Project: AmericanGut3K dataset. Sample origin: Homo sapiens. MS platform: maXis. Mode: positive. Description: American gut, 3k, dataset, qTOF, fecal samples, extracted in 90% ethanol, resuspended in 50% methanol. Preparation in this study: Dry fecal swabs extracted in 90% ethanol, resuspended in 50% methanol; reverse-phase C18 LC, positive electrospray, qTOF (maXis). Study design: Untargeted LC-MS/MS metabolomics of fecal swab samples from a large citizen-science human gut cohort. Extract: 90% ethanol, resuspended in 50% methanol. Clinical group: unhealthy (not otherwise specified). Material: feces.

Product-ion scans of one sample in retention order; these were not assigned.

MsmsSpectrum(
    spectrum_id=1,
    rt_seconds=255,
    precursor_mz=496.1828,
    peak_mz=[124.111,125.114,236.126,375.168,376.171,377.167,378.167,423.171,424.175,425.169,426.172,439.167,440.170,441.165],
    rel_int=[49,7,12,100,21,35,6,75,16,29,6,44,13,17]
)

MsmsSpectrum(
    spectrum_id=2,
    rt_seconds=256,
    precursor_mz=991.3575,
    peak_mz=[124.112,224.069,252.062,375.167,376.170,377.168,378.169,423.170,439.168,440.169,441.162,442.168,927.357,991.362],
    rel_int=[26,5,5,95,15,28,4,9,100,21,39,5,4,9]
)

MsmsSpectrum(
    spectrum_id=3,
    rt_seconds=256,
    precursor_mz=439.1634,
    peak_mz=[150.091,151.094,373.152,374.155,375.151],
    rel_int=[100,12,21,5,11]
)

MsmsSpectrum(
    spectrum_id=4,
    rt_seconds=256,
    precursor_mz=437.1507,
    peak_mz=[150.091,151.094,373.153,374.153,375.150],
    rel_int=[100,9,50,8,13]
)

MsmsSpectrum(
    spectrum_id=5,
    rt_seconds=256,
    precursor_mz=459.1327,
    peak_mz=[126.129,150.091,151.093,153.133,160.038,269.124,337.177,338.183,375.167,401.171,423.153,424.159,456.310,459.134],
    rel_int=[12,95,12,14,9,11,42,16,10,31,100,12,10,49]
)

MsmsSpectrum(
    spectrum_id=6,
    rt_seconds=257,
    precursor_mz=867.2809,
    peak_mz=[143.080,177.074,304.110,437.164,438.169,439.171,446.186,465.158,522.181,523.182,607.232,664.255,708.244,709.250],
    rel_int=[67,21,100,59,20,23,19,46,35,27,43,92,99,29]
)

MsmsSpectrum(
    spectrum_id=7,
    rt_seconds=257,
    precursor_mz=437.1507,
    peak_mz=[150.090,151.094,355.144,373.152,374.156,375.152],
    rel_int=[100,7,3,50,11,12]
)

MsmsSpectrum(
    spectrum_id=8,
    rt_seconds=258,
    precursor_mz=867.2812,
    peak_mz=[143.080,247.092,261.103,304.114,437.164,439.173,465.159,522.180,607.232,651.223,664.253,665.260,708.244,709.246],
    rel_int=[46,23,20,58,65,20,31,61,50,21,99,20,100,47]
)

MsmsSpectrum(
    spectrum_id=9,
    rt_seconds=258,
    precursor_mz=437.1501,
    peak_mz=[150.091,151.093,160.042,206.056,299.139,373.151,374.160,375.150,435.132],
    rel_int=[100,9,5,3,4,39,7,14,3]
)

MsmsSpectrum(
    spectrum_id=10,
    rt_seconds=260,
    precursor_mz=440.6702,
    peak_mz=[112.110,114.041,124.111,140.106,143.081,150.089,160.040,161.045,366.175,373.147,374.155,375.153,438.238,439.138],
    rel_int=[11,13,22,29,65,51,100,14,11,15,22,37,25,13]
)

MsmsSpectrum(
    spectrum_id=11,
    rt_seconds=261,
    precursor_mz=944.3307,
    peak_mz=[112.112,143.081,328.166,363.167,365.163,579.221,580.226,721.298,722.298,723.292,880.332,881.337,882.331,944.334],
    rel_int=[52,28,22,82,25,65,21,86,30,30,100,46,49,25]
)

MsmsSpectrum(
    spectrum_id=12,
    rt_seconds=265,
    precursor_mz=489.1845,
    peak_mz=[124.112,125.116,223.056,236.125,375.168,377.162,387.197,423.169,424.141,424.176,425.173,426.674,439.170,441.170],
    rel_int=[36,9,7,20,25,17,8,100,7,25,45,7,10,7]
)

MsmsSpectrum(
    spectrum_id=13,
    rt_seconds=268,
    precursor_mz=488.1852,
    peak_mz=[124.111,125.113,236.126,252.061,375.165,376.170,377.167,423.109,423.170,424.175,425.167,426.170],
    rel_int=[45,3,9,4,10,5,3,4,100,24,42,6]
)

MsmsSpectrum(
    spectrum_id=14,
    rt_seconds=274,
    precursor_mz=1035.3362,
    peak_mz=[143.080,343.164,344.173,345.179,468.256,517.118,518.122,546.145,592.157,593.333,751.185,894.267,1018.329,1035.343],
    rel_int=[100,19,52,18,14,88,22,20,14,50,14,15,18,61]
)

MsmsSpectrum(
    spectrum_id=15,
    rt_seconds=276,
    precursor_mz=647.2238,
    peak_mz=[112.110,114.038,143.081,160.042,166.089,304.115,363.167,437.168,438.163,454.145,522.201,523.196,584.226,644.014],
    rel_int=[10,12,79,100,5,7,8,6,6,5,5,6,5,9]
)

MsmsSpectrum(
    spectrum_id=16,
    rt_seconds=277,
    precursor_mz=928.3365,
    peak_mz=[112.112,328.165,356.156,363.169,375.168,439.165,440.167,441.163,579.223,581.216,721.293,722.294,723.279,928.335],
    rel_int=[68,27,20,60,43,100,18,25,53,19,35,21,19,24]
)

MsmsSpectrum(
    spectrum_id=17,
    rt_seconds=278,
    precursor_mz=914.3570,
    peak_mz=[124.112,375.167,423.172,424.175,425.166,426.172,910.387,914.360],
    rel_int=[12,9,100,22,41,8,4,8]
)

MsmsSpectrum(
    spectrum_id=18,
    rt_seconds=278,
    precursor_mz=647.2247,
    peak_mz=[112.111,115.048,133.086,143.082,144.087,160.042,161.045,261.101,304.114,305.119,363.165,365.167,437.172,513.705],
    rel_int=[8,9,5,64,6,100,8,4,9,5,13,5,4,4]
)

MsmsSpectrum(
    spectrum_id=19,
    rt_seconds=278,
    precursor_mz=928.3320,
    peak_mz=[112.110,328.165,363.168,365.166,439.166,561.215,579.220,580.227,721.297,722.302,723.287,880.333,881.340,928.345],
    rel_int=[47,32,100,21,62,21,44,16,58,28,18,28,17,36]
)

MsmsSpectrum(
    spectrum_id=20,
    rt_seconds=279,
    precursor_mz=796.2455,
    peak_mz=[124.108,251.126,338.148,339.145,373.153,375.148,385.174,421.152,423.160,589.210,591.208,637.203,638.208,796.242],
    rel_int=[24,16,100,28,26,22,15,18,25,24,15,45,16,74]
)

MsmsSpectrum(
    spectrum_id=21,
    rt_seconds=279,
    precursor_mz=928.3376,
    peak_mz=[112.110,160.039,363.165,364.172,365.175,411.170,561.214,579.222,581.219,721.297,722.301,723.292,880.338,928.335],
    rel_int=[100,18,58,17,20,19,28,43,19,50,19,19,20,28]
)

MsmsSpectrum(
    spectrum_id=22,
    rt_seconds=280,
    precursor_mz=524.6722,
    peak_mz=[106.064,114.036,160.042,161.042,162.032,174.054,201.067,213.065,217.062,259.071,333.089,334.092,465.208,524.675],
    rel_int=[23,16,100,6,10,5,11,9,5,16,37,22,7,18]
)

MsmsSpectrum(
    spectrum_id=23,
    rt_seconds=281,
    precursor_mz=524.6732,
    peak_mz=[106.065,114.035,160.042,161.046,162.041,173.073,177.114,191.081,201.063,213.064,259.070,333.090,334.097,524.672],
    rel_int=[13,11,100,8,5,3,4,6,9,3,6,23,4,18]
)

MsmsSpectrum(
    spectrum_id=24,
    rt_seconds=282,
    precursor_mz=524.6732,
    peak_mz=[106.064,114.039,146.059,160.042,161.047,162.038,191.083,201.062,251.118,259.067,325.141,333.087,334.096,524.668],
    rel_int=[11,11,4,100,6,5,6,7,4,7,4,11,5,4]
)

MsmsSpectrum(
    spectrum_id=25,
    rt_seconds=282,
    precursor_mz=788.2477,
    peak_mz=[124.114,177.115,302.104,306.132,362.159,375.171,377.173,397.699,406.182,439.175,459.173,466.204,467.205,468.206],
    rel_int=[4,4,5,7,7,15,4,4,6,7,4,100,29,4]
)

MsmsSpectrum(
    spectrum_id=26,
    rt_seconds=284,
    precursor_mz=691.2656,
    peak_mz=[238.101,306.133,320.143,321.150,338.155,380.200,381.208,406.180,407.184,423.182,473.183,515.234,516.236,691.265],
    rel_int=[9,6,9,8,29,94,24,73,22,5,5,100,41,18]
)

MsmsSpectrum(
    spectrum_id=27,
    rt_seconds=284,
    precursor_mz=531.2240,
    peak_mz=[160.040,235.074,250.100,276.089,279.124,292.150,354.148,396.196,397.185,422.180,468.557,496.244,529.354,531.228],
    rel_int=[18,17,32,12,13,26,32,76,13,21,15,15,17,100]
)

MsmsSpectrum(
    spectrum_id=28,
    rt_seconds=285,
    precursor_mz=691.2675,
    peak_mz=[238.104,306.125,320.144,338.155,339.160,380.202,381.205,406.181,407.185,515.234,516.235,517.238,691.268],
    rel_int=[7,6,7,22,3,52,8,45,12,100,39,8,24]
)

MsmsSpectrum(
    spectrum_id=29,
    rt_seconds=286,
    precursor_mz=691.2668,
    peak_mz=[238.103,306.129,320.141,338.155,339.163,380.203,381.207,396.196,406.179,466.262,515.234,516.238,558.252,691.260],
    rel_int=[9,6,5,32,9,100,12,9,56,6,80,24,7,13]
)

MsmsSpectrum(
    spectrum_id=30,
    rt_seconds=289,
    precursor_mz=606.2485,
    peak_mz=[126.024,133.085,208.064,290.144,308.151,318.123,428.166,466.198,467.207,513.182,514.190,547.307,573.226,604.250],
    rel_int=[17,12,16,13,11,11,26,100,39,52,38,15,11,12]
)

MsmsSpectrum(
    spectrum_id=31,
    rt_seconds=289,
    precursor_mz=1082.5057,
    peak_mz=[295.143,343.164,344.165,366.141,467.247,468.244,491.215,508.220,591.316,592.321,593.323,633.299,643.188,1082.509],
    rel_int=[9,65,9,31,7,10,7,19,100,31,11,26,7,14]
)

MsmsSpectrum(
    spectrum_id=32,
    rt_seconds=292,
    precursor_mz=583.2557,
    peak_mz=[150.091,192.078,195.092,213.099,226.102,253.128,297.123,298.120,362.114,510.219,566.245,580.241,581.366,583.259],
    rel_int=[4,5,5,5,5,5,50,9,5,7,6,7,9,100]
)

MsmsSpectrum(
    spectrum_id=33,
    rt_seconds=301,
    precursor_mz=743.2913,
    peak_mz=[106.063,111.080,177.108,227.114,239.117,281.130,282.124,288.162,299.138,300.144,413.310,457.159,458.158,743.295],
    rel_int=[14,13,17,29,28,27,14,14,52,18,14,16,16,100]
)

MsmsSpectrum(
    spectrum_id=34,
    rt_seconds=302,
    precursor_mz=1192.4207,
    peak_mz=[320.146,343.128,406.163,429.099,430.219,440.225,455.235,466.207,467.202,610.272,935.291,1052.477,1180.514,1192.417],
    rel_int=[7,7,6,5,5,13,6,100,34,6,6,6,6,31]
)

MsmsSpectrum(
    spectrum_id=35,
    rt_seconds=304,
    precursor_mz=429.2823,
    peak_mz=[112.114,143.034,147.114,153.114,211.143,276.234,297.142,329.143,387.241,392.159,395.300,407.138,413.311,429.279],
    rel_int=[6,6,7,6,6,6,5,6,9,7,8,10,18,100]
)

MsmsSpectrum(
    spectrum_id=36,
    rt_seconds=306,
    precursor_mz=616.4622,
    peak_mz=[117.087,225.933,233.173,245.934,246.921,269.939,289.939,290.929,309.947,321.149,415.970,477.987,599.440,616.467],
    rel_int=[46,33,38,84,51,34,32,39,35,30,38,47,66,100]
)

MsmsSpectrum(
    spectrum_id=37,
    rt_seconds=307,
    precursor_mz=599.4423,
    peak_mz=[117.090,118.094,121.084,175.134,233.175,291.215,299.166,317.179,411.153,541.768,583.304,596.978,597.339,599.442],
    rel_int=[100,22,14,71,14,24,14,31,15,13,14,13,73,41]
)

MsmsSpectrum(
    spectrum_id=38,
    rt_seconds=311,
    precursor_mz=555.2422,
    peak_mz=[131.083,145.098,173.131,303.147,313.177,373.191,375.178,433.220,493.241,494.246,495.216,552.241,553.260,555.245],
    rel_int=[28,12,24,8,8,12,8,22,23,8,17,9,74,100]
)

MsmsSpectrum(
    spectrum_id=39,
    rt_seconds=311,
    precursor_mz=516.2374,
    peak_mz=[237.095,238.101,250.102,292.150,306.130,320.144,338.154,339.159,380.202,381.205,382.211,406.182,407.184,516.238],
    rel_int=[8,22,6,7,8,12,37,8,100,28,5,30,7,47]
)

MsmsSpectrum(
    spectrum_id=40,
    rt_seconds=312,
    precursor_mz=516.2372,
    peak_mz=[237.095,238.102,250.104,276.118,306.128,320.144,338.154,339.160,346.123,380.202,381.204,406.181,407.185,516.238],
    rel_int=[8,25,15,6,8,19,44,11,6,100,25,35,7,39]
)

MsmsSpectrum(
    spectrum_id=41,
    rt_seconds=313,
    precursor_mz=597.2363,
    peak_mz=[81.035,110.064,146.031,193.047,201.760,240.086,346.137,362.148,488.185,535.229,571.186,575.248,579.227,597.236],
    rel_int=[4,4,4,4,4,4,5,4,17,7,4,5,14,100]
)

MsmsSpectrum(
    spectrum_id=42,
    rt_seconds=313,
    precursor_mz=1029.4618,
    peak_mz=[238.106,305.136,338.156,339.158,346.125,380.201,381.203,406.176,407.184,513.221,515.236,516.238,517.244],
    rel_int=[4,3,15,5,4,36,13,10,4,3,100,22,5]
)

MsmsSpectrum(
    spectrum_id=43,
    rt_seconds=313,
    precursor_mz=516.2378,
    peak_mz=[237.096,238.101,239.109,250.101,306.132,320.142,338.154,339.158,346.123,380.203,381.205,406.182,407.185,516.236],
    rel_int=[9,22,6,13,6,14,46,13,8,100,27,35,10,27]
)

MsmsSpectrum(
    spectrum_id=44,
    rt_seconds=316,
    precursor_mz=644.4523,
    peak_mz=[88.046,89.057,119.086,120.085,135.083,149.087,179.003,230.246,231.250,343.131,416.222,557.025,609.230],
    rel_int=[3,4,15,3,4,3,4,100,15,7,5,4,3]
)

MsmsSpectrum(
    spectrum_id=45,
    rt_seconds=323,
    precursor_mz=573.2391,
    peak_mz=[250.097,255.173,292.148,313.283,344.152,421.204,437.229,438.211,439.218,463.199,464.201,465.188,570.293,573.242],
    rel_int=[17,14,35,15,19,21,17,27,18,32,18,21,13,100]
)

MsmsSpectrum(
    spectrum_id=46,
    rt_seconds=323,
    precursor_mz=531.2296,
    peak_mz=[81.930,129.087,173.134,231.173,250.103,276.120,290.131,306.124,354.153,379.194,396.199,397.199,422.178,531.224],
    rel_int=[8,7,10,11,26,11,10,11,27,9,100,36,30,84]
)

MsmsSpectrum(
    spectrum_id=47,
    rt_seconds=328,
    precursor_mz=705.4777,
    peak_mz=[149.131,154.096,187.146,247.167,339.255,355.269,357.280,358.280,359.283,371.174,373.277,375.168,375.293,524.296],
    rel_int=[7,6,6,6,5,6,100,28,6,6,18,8,7,6]
)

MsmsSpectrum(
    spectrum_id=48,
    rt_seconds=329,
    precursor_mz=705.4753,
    peak_mz=[119.087,133.084,187.148,213.165,241.156,249.189,285.189,337.248,355.265,356.268,357.277,358.280,373.272,374.285],
    rel_int=[11,12,13,11,11,13,20,52,98,18,100,16,74,23]
)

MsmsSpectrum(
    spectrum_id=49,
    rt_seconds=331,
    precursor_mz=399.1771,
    peak_mz=[107.086,133.971,135.115,175.020,227.196,292.266,357.145,358.156,375.956,381.324,383.180,383.336,387.159,399.176],
    rel_int=[5,6,8,5,6,5,12,10,5,5,5,17,5,100]
)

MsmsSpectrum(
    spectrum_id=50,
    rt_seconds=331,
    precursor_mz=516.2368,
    peak_mz=[238.098,250.101,251.106,252.110,276.118,277.118,306.125,336.136,354.149,396.197,397.202,422.177,423.180,516.237],
    rel_int=[8,42,5,5,20,7,6,12,21,100,34,28,12,35]
)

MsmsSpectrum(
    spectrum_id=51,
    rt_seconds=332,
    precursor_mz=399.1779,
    peak_mz=[80.945,105.066,135.118,162.091,171.011,183.037,203.176,209.065,215.183,221.187,305.177,332.701,357.140,399.182],
    rel_int=[7,8,10,7,9,7,6,9,8,6,7,8,11,100]
)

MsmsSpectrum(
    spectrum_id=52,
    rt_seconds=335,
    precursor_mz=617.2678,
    peak_mz=[212.913,227.926,245.937,247.931,269.935,287.948,290.929,331.953,393.971,413.973,475.999,477.990,540.004,558.013],
    rel_int=[25,38,48,32,38,34,35,33,76,36,33,48,100,26]
)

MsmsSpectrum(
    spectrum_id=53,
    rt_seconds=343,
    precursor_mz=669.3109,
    peak_mz=[131.084,227.176,427.240,429.239,445.254,487.263,547.283,549.267,607.306,608.313,609.290,610.299,667.329,669.314],
    rel_int=[10,13,13,8,8,8,16,14,23,11,29,13,93,100]
)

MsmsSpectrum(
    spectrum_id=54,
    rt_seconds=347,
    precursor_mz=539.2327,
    peak_mz=[116.963,239.166,319.172,420.195,421.184,428.170,446.179,477.246,481.270,487.840,488.336,490.313,490.811,537.274],
    rel_int=[11,10,13,16,15,12,37,23,11,16,11,24,13,100]
)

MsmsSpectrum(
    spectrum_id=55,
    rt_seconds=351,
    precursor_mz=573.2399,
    peak_mz=[87.045,109.042,155.095,185.076,199.127,292.112,334.212,335.218,359.731,419.779,494.321,515.239,571.297,573.240],
    rel_int=[13,14,11,26,13,12,10,12,13,10,10,11,11,100]
)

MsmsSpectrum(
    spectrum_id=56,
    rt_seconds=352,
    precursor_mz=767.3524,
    peak_mz=[138.062,259.165,325.240,385.239,407.224,555.721,585.308,587.287,588.281,707.321,764.469,765.121,765.393,767.346],
    rel_int=[7,7,7,7,6,7,7,9,6,11,7,7,7,100]
)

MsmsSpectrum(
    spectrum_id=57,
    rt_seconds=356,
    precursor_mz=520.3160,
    peak_mz=[95.083,133.099,147.115,161.132,203.177,263.197,323.219,383.247,405.227,443.261,463.256,465.242,472.179,520.315],
    rel_int=[22,17,33,19,92,40,18,53,19,100,19,19,17,22]
)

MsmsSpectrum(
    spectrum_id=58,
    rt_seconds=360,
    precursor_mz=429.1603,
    peak_mz=[106.051,123.023,185.074,186.079,189.166,203.181,251.112,264.118,266.129,294.130,320.109,321.117,338.115,429.157],
    rel_int=[11,19,11,16,8,8,9,24,14,24,9,7,13,100]
)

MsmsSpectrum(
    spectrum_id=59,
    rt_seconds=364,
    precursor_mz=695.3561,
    peak_mz=[131.082,133.082,255.201,455.280,517.276,577.305,578.302,635.346,636.348,637.331,692.415,693.411,693.484,695.364],
    rel_int=[13,20,10,18,14,24,13,29,19,34,12,16,11,100]
)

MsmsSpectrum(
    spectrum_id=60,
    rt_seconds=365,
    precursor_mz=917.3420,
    peak_mz=[149.023,193.048,385.095,577.136,578.139,579.141,825.555,914.441],
    rel_int=[11,13,6,100,33,8,5,4]
)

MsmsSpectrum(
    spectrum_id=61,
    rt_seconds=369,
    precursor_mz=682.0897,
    peak_mz=[89.059,124.079,133.086,144.075,177.111,209.116,451.232,495.244,674.429,676.743,679.450,680.097,680.426,682.087],
    rel_int=[100,29,77,27,80,37,29,32,41,28,39,80,98,98]
)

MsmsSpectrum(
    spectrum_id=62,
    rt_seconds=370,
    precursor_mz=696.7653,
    peak_mz=[85.100,89.058,133.085,166.091,177.112,221.140,255.207,577.296,637.321,689.445,693.461,694.774,695.107,696.762],
    rel_int=[25,48,54,18,47,20,18,20,92,24,22,52,68,100]
)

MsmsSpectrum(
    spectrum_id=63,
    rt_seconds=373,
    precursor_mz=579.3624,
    peak_mz=[85.100,89.059,121.063,124.080,133.084,166.088,177.110,210.117,221.139,232.128,247.206,291.233,451.231,577.371],
    rel_int=[24,100,27,20,91,24,56,21,30,29,28,20,20,22]
)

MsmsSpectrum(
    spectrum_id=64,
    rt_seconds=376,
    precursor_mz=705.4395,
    peak_mz=[89.058,121.063,133.085,177.111,199.125,221.136,243.152,247.204,265.163,291.232,694.428,694.932,702.947,703.447],
    rel_int=[25,10,32,19,9,13,10,13,8,10,9,9,100,74]
)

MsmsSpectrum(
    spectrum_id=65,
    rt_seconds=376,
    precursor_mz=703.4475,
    peak_mz=[87.043,89.059,133.085,177.110,221.138,243.152,247.207,291.231,451.231,694.435,700.469,700.969,701.469,703.447],
    rel_int=[13,43,50,32,18,11,20,20,11,14,34,35,11,100]
)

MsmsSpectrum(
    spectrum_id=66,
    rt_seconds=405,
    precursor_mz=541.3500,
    peak_mz=[89.059,124.080,127.145,133.085,177.110,188.103,199.127,271.264,439.254,530.356,530.859,538.860,539.368,541.347],
    rel_int=[10,6,5,14,17,5,6,6,8,8,11,9,7,100]
)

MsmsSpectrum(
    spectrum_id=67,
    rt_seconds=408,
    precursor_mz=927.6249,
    peak_mz=[89.059,625.374,685.402,745.417,806.440,865.455,866.448,923.490,923.669,924.500,924.673,925.477,925.673,927.625],
    rel_int=[2,2,3,4,2,4,3,4,10,4,5,32,2,100]
)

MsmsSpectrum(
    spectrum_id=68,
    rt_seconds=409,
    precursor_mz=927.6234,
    peak_mz=[89.059,133.087,565.347,685.400,745.415,805.447,865.446,866.457,923.516,923.673,924.515,924.672,925.476,927.623],
    rel_int=[3,5,2,3,2,2,5,2,3,12,3,4,22,100]
)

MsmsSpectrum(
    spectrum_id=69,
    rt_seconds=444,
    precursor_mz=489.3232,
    peak_mz=[85.099,89.059,133.085,155.095,166.091,177.112,188.105,221.137,232.131,254.145,373.222,373.712,478.331,489.324],
    rel_int=[4,15,12,3,4,9,6,5,4,5,13,3,9,100]
)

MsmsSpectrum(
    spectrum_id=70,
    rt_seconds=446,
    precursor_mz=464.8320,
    peak_mz=[89.060,99.080,118.091,133.084,159.094,177.114,188.102,211.241,232.126,330.186,351.202,353.217,456.312,456.813],
    rel_int=[100,14,15,63,14,23,37,14,19,14,29,21,37,26]
)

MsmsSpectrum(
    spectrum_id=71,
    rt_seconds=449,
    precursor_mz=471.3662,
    peak_mz=[98.916,110.104,146.060,157.130,188.078,205.092,217.130,316.220,342.089,414.703,451.389,469.198,469.307,471.363],
    rel_int=[2,2,2,2,2,2,2,2,2,2,2,2,3,100]
)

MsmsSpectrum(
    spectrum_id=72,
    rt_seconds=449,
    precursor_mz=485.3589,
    peak_mz=[87.044,89.062,122.075,133.083,169.163,177.114,206.089,207.126,210.118,335.193,335.266,377.216,483.295,485.356],
    rel_int=[12,9,8,15,7,8,7,8,8,7,10,7,8,100]
)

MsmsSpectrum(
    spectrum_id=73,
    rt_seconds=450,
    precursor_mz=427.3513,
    peak_mz=[97.100,99.115,149.086,163.109,165.093,175.085,203.105,207.120,275.205,372.294,381.292,395.276,412.321,425.301],
    rel_int=[14,11,13,11,100,22,14,11,11,12,16,14,15,23]
)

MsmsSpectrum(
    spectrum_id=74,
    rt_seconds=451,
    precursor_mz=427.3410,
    peak_mz=[81.072,85.029,87.048,125.081,141.164,193.113,205.126,233.152,272.195,274.189,315.235,365.280,425.292,427.344],
    rel_int=[7,7,7,9,7,9,10,7,7,8,9,9,13,100]
)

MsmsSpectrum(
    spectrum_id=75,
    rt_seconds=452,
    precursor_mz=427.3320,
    peak_mz=[87.045,135.115,151.069,163.109,165.090,219.137,225.168,242.844,261.247,302.143,363.194,382.329,425.294,425.330],
    rel_int=[34,38,51,38,48,53,42,40,29,36,41,34,100,32]
)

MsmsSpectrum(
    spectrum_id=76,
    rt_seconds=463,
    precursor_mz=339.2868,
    peak_mz=[95.086,123.111,137.132,142.123,148.088,169.185,177.160,207.209,282.273,312.318,321.208,321.306,323.325,339.286],
    rel_int=[6,4,4,4,4,5,4,4,5,4,4,10,4,100]
)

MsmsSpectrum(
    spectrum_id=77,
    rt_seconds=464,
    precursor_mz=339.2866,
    peak_mz=[81.070,95.044,100.074,107.084,109.100,115.092,121.104,123.117,128.107,135.111,198.179,201.082,321.304,339.283],
    rel_int=[4,3,5,4,4,4,3,4,7,4,3,6,4,100]
)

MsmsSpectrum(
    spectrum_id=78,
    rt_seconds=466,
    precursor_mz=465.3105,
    peak_mz=[98.984,163.143,177.117,188.117,239.144,299.060,301.214,345.278,405.298,406.307,416.685,435.375,463.341,463.408],
    rel_int=[92,26,30,28,36,29,27,43,100,43,31,61,41,37]
)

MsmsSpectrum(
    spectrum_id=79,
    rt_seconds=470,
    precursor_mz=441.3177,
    peak_mz=[109.100,111.117,123.115,125.130,136.086,165.164,221.269,263.277,302.297,317.151,321.324,379.937,383.322,441.320],
    rel_int=[3,4,4,5,4,4,5,4,3,4,8,4,5,100]
)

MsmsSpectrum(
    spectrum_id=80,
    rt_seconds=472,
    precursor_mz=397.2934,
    peak_mz=[95.050,97.099,145.092,215.146,229.152,266.283,279.225,322.280,339.273,340.276,354.978,395.225,395.308,397.293],
    rel_int=[5,4,5,5,4,4,6,5,7,6,4,8,6,100]
)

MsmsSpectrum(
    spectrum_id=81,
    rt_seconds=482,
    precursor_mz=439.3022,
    peak_mz=[81.066,98.968,98.984,99.986,126.094,137.092,159.115,191.145,313.835,343.336,437.320,437.356,437.410,439.299],
    rel_int=[5,4,12,5,7,6,8,5,5,6,10,12,5,100]
)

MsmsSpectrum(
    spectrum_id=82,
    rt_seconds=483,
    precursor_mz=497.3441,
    peak_mz=[85.101,93.069,98.980,123.118,163.152,267.171,318.327,329.204,477.679,494.391,494.551,495.330,495.367,497.344],
    rel_int=[2,3,5,3,4,2,2,3,2,3,3,4,3,100]
)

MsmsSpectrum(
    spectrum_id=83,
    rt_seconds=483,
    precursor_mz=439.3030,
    peak_mz=[81.069,85.097,98.983,161.128,185.130,190.079,193.199,282.274,328.310,349.151,380.329,399.122,437.200,437.331],
    rel_int=[23,24,88,26,27,26,35,23,27,23,26,27,32,100]
)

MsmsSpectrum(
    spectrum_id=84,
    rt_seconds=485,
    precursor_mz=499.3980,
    peak_mz=[82.074,98.985,123.116,133.096,179.175,193.193,206.129,247.241,255.953,311.289,416.391,457.337,497.348,499.397],
    rel_int=[9,22,18,9,15,7,7,12,8,14,8,7,100,75]
)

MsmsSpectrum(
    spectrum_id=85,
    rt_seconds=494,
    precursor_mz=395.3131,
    peak_mz=[110.062,145.066,151.105,184.072,195.123,226.254,267.151,273.255,285.118,291.146,310.311,393.204,393.323,395.314],
    rel_int=[4,3,5,5,6,5,4,11,3,4,6,15,11,100]
)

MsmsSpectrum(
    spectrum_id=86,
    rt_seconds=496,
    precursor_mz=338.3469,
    peak_mz=[114.092,194.202,298.309,299.309],
    rel_int=[4,4,100,13]
)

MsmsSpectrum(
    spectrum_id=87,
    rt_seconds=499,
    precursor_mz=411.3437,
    peak_mz=[81.071,85.061,95.087,111.113,119.083,123.115,153.162,223.914,290.131,291.308,353.135,370.749,409.345,411.346],
    rel_int=[6,5,5,6,5,5,5,5,5,11,7,5,7,100]
)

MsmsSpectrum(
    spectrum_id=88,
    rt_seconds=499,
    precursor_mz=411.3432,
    peak_mz=[95.087,109.065,109.097,111.116,127.113,129.116,155.072,277.297,283.164,325.193,376.239,397.310,409.075,411.343],
    rel_int=[4,5,4,7,4,4,4,4,5,4,4,4,4,100]
)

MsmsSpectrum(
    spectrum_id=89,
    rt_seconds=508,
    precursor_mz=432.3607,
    peak_mz=[97.100,98.983,138.138,160.060,164.087,167.069,191.107,203.105,232.080,267.177,327.052,415.252,430.326,432.356],
    rel_int=[6,100,5,5,6,7,13,7,6,7,6,7,6,23]
)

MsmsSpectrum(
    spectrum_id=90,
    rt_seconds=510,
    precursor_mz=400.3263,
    peak_mz=[106.048,164.055,191.909,199.060,235.240,250.186,264.265,268.304,269.301,320.327,337.290,353.307,398.287,400.327],
    rel_int=[5,6,6,5,5,6,5,50,10,5,5,6,5,100]
)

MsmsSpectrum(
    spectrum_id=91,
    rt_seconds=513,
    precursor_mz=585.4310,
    peak_mz=[137.133,175.133,249.259,343.333,345.351,403.401,405.367,465.385,525.420,582.386,582.915,583.393,583.438,585.437],
    rel_int=[12,9,14,9,13,10,9,13,17,13,9,16,13,100]
)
